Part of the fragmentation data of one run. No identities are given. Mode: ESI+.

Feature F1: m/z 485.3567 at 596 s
181.0874 (10), 187.0314 (35), 187.0729 (12), 189.0372 (9), 211.0913 (10), 227.1050 (13), 321.2759 (450), 322.2766 (124), 323.2826 (16), 483.3408 (33), 485.3579 (999)

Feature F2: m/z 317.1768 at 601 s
110.9750 (52), 123.0448 (53), 128.9863 (47), 133.0330 (38), 146.9959 (69), 151.0091 (52), 161.0075 (65), 169.0558 (45), 187.0332 (45), 187.0773 (59), 187.1136 (56), 189.0418 (44), 227.0939 (44), 245.1093 (97), 257.1102 (73), 279.1297 (64), 315.1662 (37), 317.1794 (999)

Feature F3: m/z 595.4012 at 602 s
317.1782 (999), 318.1824 (209), 319.1768 (31), 335.1892 (386), 336.1947 (101), 358.2051 (39)

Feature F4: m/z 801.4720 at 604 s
243.0854 (13), 251.1185 (13), 307.2219 (28), 317.1797 (17), 333.2003 (43), 334.2104 (21), 426.2734 (17), 472.3558 (17), 479.2414 (12), 491.2646 (156), 492.2758 (41), 493.2590 (12), 551.2859 (48), 552.2878 (12), 703.3829 (14), 704.4065 (12), 799.4519 (20), 801.4756 (999)

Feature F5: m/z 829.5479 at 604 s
151.0748 (52), 172.0464 (57), 184.0695 (54), 209.0804 (54), 347.1751 (62), 425.2615 (78), 426.2758 (999), 427.2144 (91), 427.2833 (951), 428.2828 (139), 445.2729 (80), 462.2046 (60), 476.2317 (69), 483.3549 (52), 485.3710 (53), 499.3030 (78), 525.2084 (50), 827.4833 (243)

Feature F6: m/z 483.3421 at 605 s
121.1017 (52), 123.1185 (69), 125.0589 (73), 145.1018 (53), 166.0917 (82), 177.1673 (68), 179.0638 (57), 204.0844 (54), 245.0937 (56), 311.1941 (74), 319.2592 (431), 320.2652 (164), 321.2740 (197), 329.2030 (168), 444.2483 (85), 481.3216 (65), 481.3556 (116), 483.3432 (999)

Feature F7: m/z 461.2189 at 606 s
95.0862 (37), 121.1018 (33), 137.0974 (61), 149.0948 (47), 164.0831 (95), 165.0910 (999), 166.0942 (128), 177.0939 (30), 179.0738 (53), 189.0062 (35), 191.1064 (28), 203.1079 (32), 205.1240 (142), 311.1453 (25), 426.3503 (34), 442.3431 (54), 444.3599 (29), 461.2161 (23)

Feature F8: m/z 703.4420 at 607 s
95.0858 (85), 151.1037 (52), 156.0486 (78), 184.0742 (182), 193.1200 (92), 211.1327 (243), 229.1550 (999), 230.1562 (71), 285.1735 (89), 301.2000 (66), 307.2274 (83), 313.2637 (89), 335.1821 (67), 385.2279 (60), 523.3925 (122), 541.3763 (77), 575.5123 (66), 701.4337 (73)

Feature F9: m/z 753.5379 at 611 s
95.0865 (37), 151.0766 (37), 165.0902 (76), 177.0363 (36), 180.1005 (35), 205.1250 (40), 327.1432 (38), 328.1544 (43), 425.3424 (52), 592.4365 (999), 593.4384 (338), 594.4387 (57), 608.4362 (71), 610.4462 (167), 611.4492 (93), 612.4612 (33), 717.5175 (78), 735.5321 (33)

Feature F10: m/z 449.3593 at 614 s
135.0802 (47), 151.0758 (999), 152.0805 (110), 164.0858 (44), 165.0897 (43), 176.0796 (36), 177.0919 (404), 178.0941 (46), 189.0928 (73), 189.1265 (42), 190.0994 (44), 191.1065 (570), 192.1102 (99), 203.1074 (72), 204.1129 (38), 205.1219 (306), 217.1227 (84), 219.1374 (38)

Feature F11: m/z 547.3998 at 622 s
293.1779 (289), 294.1833 (61), 311.1894 (999), 312.1942 (175), 313.1940 (24), 329.2007 (169), 334.2038 (26)

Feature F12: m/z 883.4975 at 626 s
145.1029 (16), 179.8598 (16), 180.1835 (17), 181.0533 (17), 191.1024 (17), 227.1395 (19), 260.1799 (17), 261.2204 (18), 263.1153 (22), 335.1917 (16), 437.1978 (16), 497.2799 (20), 521.3887 (18), 576.2395 (17), 627.2692 (62), 659.3587 (31), 883.5035 (999)

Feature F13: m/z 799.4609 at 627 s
121.0994 (90), 235.1274 (54), 269.1708 (69), 293.1756 (56), 305.1780 (110), 311.1868 (299), 331.1842 (70), 485.3550 (56), 491.2616 (260), 492.2629 (119), 519.2828 (142), 523.2580 (136), 524.2601 (62), 549.2699 (109), 796.4514 (65), 797.4369 (300), 797.5234 (90), 799.4639 (999)

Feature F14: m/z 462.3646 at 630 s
149.0961 (95), 164.0834 (152), 165.0909 (762), 166.0957 (151), 178.0970 (110), 203.1057 (999), 204.1105 (142), 207.0309 (250), 223.0633 (458), 225.0430 (870), 226.0432 (181), 229.1231 (156), 281.0500 (253), 283.0274 (112), 285.0096 (164), 299.0613 (792), 300.0634 (176), 444.3615 (204)

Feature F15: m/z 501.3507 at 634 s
87.0301 (46), 121.1012 (50), 136.1208 (64), 261.1510 (51), 499.3363 (120), 501.3507 (999)

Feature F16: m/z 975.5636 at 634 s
142.0256 (31), 201.0611 (18), 282.9760 (21), 307.1548 (20), 345.1461 (18), 353.2596 (25), 485.3728 (19), 486.3507 (18), 499.3708 (18), 514.4049 (20), 644.3069 (17), 681.3430 (90), 697.3463 (61), 698.3477 (32), 813.5088 (32), 975.5652 (999)

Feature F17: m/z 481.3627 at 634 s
165.0927 (399), 166.0951 (73), 179.0710 (295), 190.0779 (52), 191.1086 (64), 205.1178 (54), 207.0325 (71), 223.0648 (249), 224.0579 (79), 225.0454 (410), 226.0512 (69), 281.0524 (55), 299.0612 (448), 300.0630 (91), 301.0588 (54), 451.3361 (57), 479.2902 (60), 481.3669 (999)

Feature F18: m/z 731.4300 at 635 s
147.1131 (62), 184.0747 (139), 205.0880 (34), 235.1285 (40), 251.1757 (29), 306.1026 (32), 321.1655 (30), 335.2574 (84), 374.3065 (38), 453.2119 (136), 454.2052 (42), 519.2509 (50), 519.2949 (239), 520.3038 (79), 729.5158 (78), 731.4299 (999)

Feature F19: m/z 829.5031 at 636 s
109.1026 (25), 179.0610 (37), 193.0830 (24), 197.0747 (47), 253.1446 (25), 291.1939 (26), 331.1876 (35), 333.2047 (79), 334.2061 (33), 374.3011 (59), 481.3659 (36), 519.2961 (157), 520.3038 (77), 551.2777 (83), 552.2855 (38), 827.3698 (28), 827.4900 (403), 829.5059 (999)

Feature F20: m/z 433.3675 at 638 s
123.0802 (28), 151.0758 (999), 152.0814 (135), 159.1201 (41), 165.0943 (34), 177.0895 (53), 191.1054 (156), 205.1272 (85), 206.1254 (32), 213.0269 (34), 221.1359 (33), 227.1487 (29), 231.0966 (31), 247.0273 (27), 306.9602 (29), 314.2747 (37)

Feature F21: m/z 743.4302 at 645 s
207.1346 (8), 247.1292 (13), 261.2188 (8), 281.1746 (18), 335.2509 (16), 336.2620 (7), 440.2885 (8), 441.2924 (7), 465.2087 (146), 466.2082 (34), 475.2742 (7), 519.2172 (7), 519.2932 (172), 520.2985 (50), 521.2999 (16), 581.3810 (10), 740.4699 (8), 743.4333 (999)

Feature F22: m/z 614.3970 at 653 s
242.0558 (77), 255.0728 (113), 264.0786 (91), 275.0759 (180), 277.0876 (202), 278.0971 (120), 281.0788 (90), 289.0876 (62), 291.1027 (63), 295.0983 (255), 296.1044 (66), 330.1284 (114), 332.1433 (243), 333.1624 (75), 334.1621 (999), 335.1655 (489), 336.1697 (86), 337.1617 (157)

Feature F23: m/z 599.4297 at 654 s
319.1936 (556), 320.1953 (91), 337.2048 (999), 338.2081 (155), 339.2061 (34), 355.2139 (49), 360.2229 (26)

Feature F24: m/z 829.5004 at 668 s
121.1007 (15), 142.0278 (14), 170.0944 (13), 247.1716 (21), 301.1217 (20), 333.2107 (48), 335.2593 (19), 497.2918 (21), 509.2074 (13), 519.2202 (13), 519.2955 (139), 520.2960 (27), 551.2800 (62), 552.2663 (16), 552.2993 (17), 667.4590 (15), 827.5019 (16), 829.5056 (999)

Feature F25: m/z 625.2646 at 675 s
331.9558 (22), 393.9694 (40), 413.9781 (24), 415.9709 (21), 455.9879 (26), 475.9955 (41), 477.9892 (54), 540.0080 (154), 541.0081 (41), 558.0145 (52), 622.0289 (999), 623.0332 (328)

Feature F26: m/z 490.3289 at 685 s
125.0622 (134), 134.0554 (157), 145.1021 (134), 146.0614 (141), 158.0570 (226), 159.0603 (166), 161.1374 (134), 175.1520 (151), 179.1048 (151), 195.1379 (166), 198.0856 (154), 201.1634 (149), 206.0879 (207), 213.1645 (304), 321.2383 (217), 344.1964 (151), 429.3288 (138), 490.3357 (999)

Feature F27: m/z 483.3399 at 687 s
105.0697 (57), 188.9857 (54), 194.0028 (54), 228.2298 (456), 229.2378 (126), 255.2343 (66), 256.2389 (57), 283.2628 (561), 284.2736 (81), 319.2574 (57), 321.2750 (68), 335.2530 (64), 342.9710 (53), 359.2388 (54), 465.3334 (233), 466.3407 (127), 481.3631 (230), 483.3452 (999)

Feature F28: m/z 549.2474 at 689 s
119.0839 (44), 135.1182 (32), 219.1691 (35), 313.2078 (47), 360.1957 (35), 389.2896 (29), 429.1818 (28), 522.2608 (35), 534.2269 (29), 549.2474 (999)

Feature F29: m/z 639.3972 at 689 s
147.1141 (55), 163.1123 (59), 181.1221 (63), 182.1270 (76), 267.1169 (63), 274.1373 (48), 311.1519 (66), 382.2693 (55), 417.2516 (50), 485.3064 (67), 529.3271 (51), 547.3453 (205), 548.3416 (75), 596.2614 (49), 621.3784 (87), 637.1126 (53), 637.4069 (50), 639.3987 (999)

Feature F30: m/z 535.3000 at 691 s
79.0427 (39), 85.0675 (41), 111.0759 (38), 158.9934 (58), 173.0141 (38), 193.0476 (47), 201.0529 (42), 254.9216 (40), 272.9436 (60), 282.2769 (63), 283.1887 (69), 311.2222 (38), 312.1559 (50), 313.2056 (55), 431.1030 (50), 535.3012 (999)

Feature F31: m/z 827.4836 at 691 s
293.1336 (21), 293.2114 (14), 331.1876 (26), 336.2593 (19), 337.2002 (31), 351.1740 (18), 358.2986 (19), 414.1558 (15), 414.3062 (26), 519.2921 (157), 520.2944 (70), 549.2609 (35), 550.2589 (22), 551.2759 (19), 810.6009 (13), 825.3818 (13), 825.4769 (109), 827.4906 (999)

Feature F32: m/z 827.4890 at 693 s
121.1025 (14), 209.0845 (10), 211.1423 (10), 237.1053 (10), 261.2205 (16), 331.1911 (13), 357.2769 (10), 443.1978 (17), 473.2135 (10), 519.2928 (105), 520.2945 (60), 549.2649 (96), 550.2677 (29), 551.2643 (19), 730.4322 (11), 825.4699 (23), 825.5784 (10), 827.4903 (999)

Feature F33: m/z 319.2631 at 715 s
109.0612 (142), 112.0714 (64), 137.0593 (999), 138.0615 (139), 139.0603 (46), 151.0762 (91), 164.1088 (46), 259.0607 (42)

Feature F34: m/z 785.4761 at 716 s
135.1183 (18), 184.0737 (97), 215.1698 (12), 306.2725 (27), 307.2375 (16), 317.1761 (13), 317.2078 (42), 369.1489 (12), 485.3570 (21), 491.2596 (292), 492.2678 (61), 493.2563 (14), 535.2932 (78), 536.2963 (28), 603.4513 (13), 623.4211 (20), 783.4725 (43), 785.4785 (999)

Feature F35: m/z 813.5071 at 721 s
127.0386 (17), 137.0605 (9), 146.9819 (9), 184.0731 (167), 185.0452 (11), 185.0783 (15), 335.2547 (27), 485.3580 (33), 486.3662 (13), 498.3197 (10), 519.2030 (9), 519.2922 (165), 520.2968 (59), 535.2883 (97), 536.2881 (51), 810.6179 (9), 811.5933 (9), 813.5115 (999)

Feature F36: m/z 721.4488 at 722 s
77.0282 (20), 207.1329 (21), 239.2383 (28), 337.1749 (25), 339.2185 (58), 355.1963 (31), 465.2087 (91), 466.2126 (52), 472.2900 (22), 495.2683 (26), 497.3108 (292), 498.3098 (80), 541.3770 (25), 718.4926 (22), 719.3951 (31), 719.4598 (37), 719.5158 (27), 721.4524 (999)

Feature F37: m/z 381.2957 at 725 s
131.0007 (317), 143.0022 (267), 145.0166 (207), 153.0225 (290), 157.0166 (450), 167.0161 (165), 170.9949 (273), 174.9908 (438), 176.9853 (159), 184.9882 (190), 185.0101 (435), 187.0064 (220), 189.0057 (999), 191.0002 (245), 199.0097 (233), 199.0254 (309), 201.0226 (174), 203.0216 (312)

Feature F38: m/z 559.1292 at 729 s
125.0607 (25), 179.1015 (18), 223.0652 (55), 224.0633 (35), 225.0432 (70), 227.0401 (41), 267.9985 (19), 270.0016 (21), 285.0128 (32), 287.0005 (31), 299.0606 (27), 300.0635 (29), 301.0623 (55), 303.0584 (21), 355.0742 (21), 356.0750 (24), 357.0666 (45), 559.1315 (999)

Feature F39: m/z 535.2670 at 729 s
207.0354 (28), 223.0640 (134), 225.0443 (129), 226.0387 (21), 266.9984 (73), 281.0514 (53), 285.0086 (186), 286.0122 (33), 299.0626 (133), 300.0645 (20), 355.0688 (183), 356.0739 (44), 359.0260 (21), 371.0939 (24), 463.2839 (36), 476.2601 (58), 507.2734 (24), 535.2704 (999)

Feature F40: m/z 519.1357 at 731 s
147.0603 (84), 149.0425 (143), 167.0545 (280), 169.0549 (137), 223.0664 (76), 225.0473 (179), 226.0517 (90), 239.0927 (158), 281.0480 (478), 283.0354 (172), 299.0604 (999), 300.0649 (232), 301.0587 (110), 326.9676 (139), 344.9744 (452), 345.9804 (142), 359.0318 (157), 415.0329 (86)

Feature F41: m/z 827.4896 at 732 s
121.0626 (35), 133.1042 (44), 135.0804 (35), 203.0514 (40), 331.1920 (92), 451.1971 (47), 519.2904 (186), 520.2998 (116), 521.3142 (34), 531.2510 (38), 549.2575 (80), 633.3610 (39), 729.4218 (80), 730.4282 (33), 731.4209 (53), 809.4694 (110), 810.4882 (89), 827.4894 (999)

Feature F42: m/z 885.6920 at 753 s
172.0527 (24), 454.2670 (35), 454.3419 (999), 455.2740 (25), 455.3446 (345), 456.3484 (61), 885.6899 (112)

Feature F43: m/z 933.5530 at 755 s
127.0408 (45), 149.1389 (33), 179.1456 (31), 256.2626 (32), 261.2293 (41), 313.2709 (47), 336.2529 (39), 343.1749 (33), 351.2597 (40), 353.2514 (33), 454.3426 (32), 455.3464 (45), 589.4851 (87), 590.4822 (33), 617.4546 (35), 655.3214 (62), 681.3561 (54), 933.5551 (999)

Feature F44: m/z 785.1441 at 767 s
107.0825 (57), 149.0976 (42), 177.0062 (44), 184.0738 (999), 185.0763 (127), 189.1714 (43), 211.0936 (39), 215.0388 (39), 223.0965 (44), 229.0386 (42), 295.1171 (46), 312.2799 (44), 313.2674 (42), 329.1543 (46), 464.2834 (67), 524.4995 (145), 525.5138 (43), 785.1483 (439)

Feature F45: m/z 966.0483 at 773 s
261.2218 (266), 332.1541 (201), 333.1496 (230), 335.1492 (379), 335.2593 (999), 336.1505 (111), 336.2629 (191), 337.1512 (136), 409.1827 (161), 479.2945 (123), 497.3101 (339), 571.2374 (139), 659.3573 (207), 831.4515 (288), 832.4557 (199), 833.4508 (238), 962.5806 (347), 963.5812 (161)

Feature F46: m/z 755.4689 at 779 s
97.0281 (44), 161.1351 (30), 184.0743 (260), 211.0970 (30), 321.2440 (37), 353.1779 (38), 353.2138 (31), 353.2623 (38), 355.1893 (56), 423.3126 (127), 424.3180 (57), 491.2607 (272), 492.2678 (65), 505.2821 (128), 506.2914 (57), 590.4192 (29), 753.5159 (57), 755.4689 (999)

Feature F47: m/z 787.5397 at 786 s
107.0816 (25), 160.0943 (15), 184.0757 (311), 185.0768 (32), 186.0814 (17), 194.1026 (16), 219.1801 (16), 275.2035 (30), 333.1446 (17), 335.2416 (18), 337.2590 (16), 349.2301 (20), 395.2526 (91), 396.2582 (39), 397.2661 (18), 415.2726 (15), 507.3466 (15), 787.5472 (999)

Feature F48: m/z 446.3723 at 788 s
109.1040 (72), 136.0833 (72), 149.0958 (56), 163.1148 (62), 164.0828 (297), 165.0629 (54), 165.0907 (999), 166.0932 (239), 189.1224 (64), 191.1086 (71), 203.1077 (118), 205.1185 (146), 206.1236 (88), 217.1215 (65), 233.1540 (50), 245.1513 (61), 428.3689 (156), 429.3673 (114)

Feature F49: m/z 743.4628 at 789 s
91.0355 (41), 121.1057 (49), 123.0432 (47), 135.1206 (76), 181.1230 (45), 184.0708 (129), 201.0851 (48), 215.1744 (51), 237.1135 (47), 251.1237 (44), 277.1797 (92), 307.2292 (106), 491.2656 (258), 492.2471 (56), 493.2752 (234), 614.4583 (63), 741.5289 (81), 743.4713 (999)

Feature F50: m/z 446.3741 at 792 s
136.0870 (21), 137.0958 (29), 149.0960 (39), 163.1137 (21), 164.0828 (257), 165.0904 (999), 166.0942 (152), 177.0902 (63), 189.0923 (24), 190.0946 (22), 191.1078 (43), 203.1053 (57), 204.1127 (25), 205.1220 (211), 206.1261 (35), 219.1382 (35), 428.3642 (468), 429.3667 (108)

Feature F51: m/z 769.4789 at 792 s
147.1180 (59), 215.1841 (94), 243.2095 (53), 277.1790 (68), 309.2513 (58), 311.2672 (50), 337.2605 (75), 355.2626 (187), 356.2715 (148), 357.2740 (196), 358.2827 (97), 359.2827 (56), 491.2616 (61), 654.4412 (66), 658.5447 (54), 730.5417 (59), 767.4696 (361), 769.4880 (999)

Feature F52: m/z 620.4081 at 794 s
269.9391 (39), 287.9486 (40), 289.9422 (47), 290.9271 (50), 331.9532 (106), 351.9603 (84), 353.9554 (45), 393.9699 (180), 413.9767 (153), 415.9722 (116), 455.9870 (191), 457.9837 (63), 475.9937 (178), 477.9891 (371), 540.0061 (999), 541.0058 (94), 558.0177 (317), 620.4125 (74)

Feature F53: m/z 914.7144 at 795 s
305.2943 (23), 311.2586 (28), 335.2595 (29), 467.3546 (36), 468.2776 (27), 468.3571 (999), 469.2808 (23), 469.3583 (335), 470.3615 (42), 910.5684 (73), 911.5597 (139), 912.5612 (57)

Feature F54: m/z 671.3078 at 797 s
286.0283 (181), 306.2788 (999), 307.2849 (174), 318.0535 (153), 335.1828 (262), 346.0858 (72), 364.0916 (142), 391.2050 (105), 524.2799 (95), 525.2860 (147), 551.2673 (158), 595.2888 (94), 611.2852 (216), 612.2964 (141), 627.3169 (244), 628.3221 (160), 639.2755 (206), 669.4682 (113)

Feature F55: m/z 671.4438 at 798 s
286.0319 (70), 306.2797 (274), 307.2777 (81), 318.0569 (93), 335.1830 (716), 336.1895 (59), 346.0856 (73), 391.2123 (224), 392.2106 (80), 497.4692 (52), 525.2847 (75), 551.2667 (107), 595.2882 (101), 627.3158 (102), 628.3154 (61), 639.2797 (90), 669.4742 (54), 671.4523 (999)

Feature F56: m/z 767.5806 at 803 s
149.1304 (55), 221.1504 (54), 247.1668 (48), 275.2031 (67), 309.2610 (157), 311.2701 (48), 321.2555 (55), 337.2492 (76), 339.2686 (85), 355.2609 (327), 356.2619 (56), 357.2791 (999), 358.2818 (328), 359.2892 (50), 373.2742 (365), 374.2742 (78), 375.2841 (45), 391.2873 (102)

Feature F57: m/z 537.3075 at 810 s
102.0883 (84), 107.0822 (20), 250.2513 (19), 256.2629 (831), 257.2732 (30), 262.2467 (71), 263.2563 (39), 274.2811 (31), 282.2780 (94), 283.2630 (484), 284.2964 (670), 302.2978 (27), 311.2954 (384), 312.3091 (35), 333.2160 (20), 535.2758 (49), 535.3944 (21), 537.3098 (999)

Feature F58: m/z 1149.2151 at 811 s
93.0715 (105), 159.1153 (127), 261.2189 (118), 307.1205 (152), 307.2285 (521), 335.1442 (109), 335.2532 (340), 336.2636 (107), 381.1487 (154), 469.2775 (999), 470.2806 (415), 497.3104 (246), 769.4749 (112), 775.9559 (109), 803.4160 (487), 804.4182 (214), 805.4226 (219), 806.4177 (123)

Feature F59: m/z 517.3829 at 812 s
79.0553 (54), 93.0730 (60), 130.9987 (54), 147.1157 (93), 163.1120 (72), 167.0110 (54), 185.0073 (78), 189.0089 (81), 225.0430 (67), 262.2638 (92), 335.2555 (58), 347.1428 (117), 348.1377 (53), 403.2086 (80), 490.3895 (53), 515.3810 (56), 517.3860 (999)

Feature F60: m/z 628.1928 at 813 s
223.0648 (548), 224.0651 (68), 225.0416 (259), 267.0005 (130), 281.0498 (126), 285.0095 (535), 286.0121 (115), 287.0056 (72), 299.0610 (507), 300.0620 (101), 341.0199 (73), 355.0704 (999), 356.0718 (364), 357.0659 (129), 359.0276 (297), 360.0296 (79), 371.0990 (144), 373.0884 (69)

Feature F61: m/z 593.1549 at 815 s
142.9378 (380), 149.0443 (127), 167.0562 (233), 221.0863 (202), 239.0934 (538), 240.0970 (167), 266.9993 (319), 268.9955 (153), 281.0532 (158), 285.0109 (999), 286.0113 (362), 299.0596 (496), 300.0630 (137), 301.0560 (181), 344.9758 (165), 355.0671 (834), 356.0721 (402), 418.9956 (221)

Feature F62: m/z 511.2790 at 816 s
91.0544 (45), 142.9388 (999), 209.0493 (57), 256.2596 (152), 283.2346 (45), 283.2641 (158), 432.1423 (41)

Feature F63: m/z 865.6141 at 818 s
232.9170 (33), 239.0946 (49), 264.2684 (465), 265.2742 (88), 282.2781 (61), 283.2833 (67), 520.5042 (93), 521.5157 (81), 662.2119 (36), 865.6245 (999)

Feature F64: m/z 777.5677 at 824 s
96.0564 (33), 97.0271 (37), 101.0246 (34), 110.1075 (32), 163.1253 (39), 207.1430 (37), 209.0838 (32), 217.1550 (40), 223.0590 (43), 267.1653 (46), 281.0488 (34), 299.0687 (42), 309.1168 (34), 323.2340 (37), 465.3687 (40), 607.3062 (42), 774.6156 (50), 777.5693 (999)

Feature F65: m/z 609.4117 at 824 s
95.0854 (37), 97.1011 (37), 149.1353 (37), 167.1424 (29), 169.0223 (32), 225.0429 (40), 239.2314 (37), 313.2752 (56), 459.2140 (41), 460.2251 (62), 461.2306 (116), 497.4201 (188), 498.4224 (90), 547.2701 (342), 548.2728 (162), 549.2725 (81), 607.2901 (999), 607.4614 (33)

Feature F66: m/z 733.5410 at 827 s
99.0790 (40), 133.1004 (50), 184.0737 (189), 215.1730 (46), 307.2366 (38), 309.2590 (73), 310.2639 (37), 355.2631 (81), 356.2671 (36), 432.3570 (35), 731.4878 (49), 731.5423 (52), 733.5405 (999)

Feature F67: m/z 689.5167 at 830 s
105.0712 (42), 109.0997 (31), 161.1252 (32), 169.0280 (40), 183.9994 (31), 245.2278 (37), 264.2751 (63), 289.1627 (33), 307.1292 (33), 313.2617 (33), 334.2480 (37), 488.4665 (30), 565.3893 (69), 575.5056 (159), 576.4907 (44), 686.4435 (111), 687.4396 (82), 689.5164 (999)

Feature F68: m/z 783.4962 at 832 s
107.0863 (34), 146.9789 (37), 155.0994 (26), 177.1280 (34), 184.0734 (563), 185.0800 (55), 233.1965 (26), 237.1526 (26), 247.1676 (26), 303.0585 (30), 311.2684 (34), 321.2390 (35), 505.2756 (216), 506.2830 (81), 519.2961 (129), 520.2798 (89), 783.4994 (999)

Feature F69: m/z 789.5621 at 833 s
174.0661 (43), 184.0732 (774), 185.0764 (156), 209.0813 (68), 253.1206 (55), 313.2688 (46), 351.1713 (41), 357.2773 (60), 397.2733 (40), 415.2776 (65), 648.4409 (61), 772.6169 (42), 785.5339 (49), 786.5168 (106), 786.5895 (41), 787.3989 (40), 787.5455 (65), 789.5669 (999)

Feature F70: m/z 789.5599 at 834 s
135.1146 (8), 136.0752 (8), 139.1494 (7), 175.0698 (10), 177.1207 (9), 184.0732 (76), 357.2745 (15), 358.2814 (17), 359.2779 (7), 397.2682 (26), 415.2785 (74), 416.2910 (9), 498.2401 (7), 660.5270 (7), 787.2708 (8), 789.5641 (999)

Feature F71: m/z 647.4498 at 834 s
184.8899 (40), 193.0770 (53), 203.1816 (42), 241.0399 (38), 253.0822 (34), 283.1123 (48), 309.2575 (45), 311.1342 (34), 312.1521 (36), 313.2713 (66), 335.1812 (600), 336.1870 (100), 391.2074 (196), 392.2166 (54), 644.5665 (37), 645.3679 (36), 645.4898 (758), 647.4508 (999)

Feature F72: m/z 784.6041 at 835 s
163.1473 (20), 184.0715 (363), 189.1609 (24), 190.1654 (24), 207.1348 (28), 215.1782 (28), 216.1828 (34), 221.1552 (40), 261.1864 (20), 311.2851 (28), 339.2686 (63), 357.2783 (999), 358.2820 (253), 359.2811 (61), 375.2912 (26), 714.5535 (30), 749.5662 (25)

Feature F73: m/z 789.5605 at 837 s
184.0734 (42), 357.2807 (9), 358.2810 (14), 397.2701 (46), 398.2671 (10), 415.2840 (59), 416.2827 (15), 786.1674 (5), 789.5641 (999)

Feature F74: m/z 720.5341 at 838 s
109.1086 (41), 137.0597 (43), 184.0741 (52), 295.1557 (33), 357.2784 (46), 399.2228 (43), 477.4041 (37), 551.3282 (36), 589.5123 (32), 720.5342 (999)

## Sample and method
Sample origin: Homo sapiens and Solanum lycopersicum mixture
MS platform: maXis
Preparation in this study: Extraction in 70/30 MeOH/water, Oasis HLB SPE, resuspension with amitriptyline internal standard. UHPLC on Kinetex C18 or C18 polar columns, Maxis II qTOF, positive mode, triplicate injections.
Material: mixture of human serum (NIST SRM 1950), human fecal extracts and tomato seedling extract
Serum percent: 0
Extract: 70/30 methanol/water, SPE Oasis HLB
Data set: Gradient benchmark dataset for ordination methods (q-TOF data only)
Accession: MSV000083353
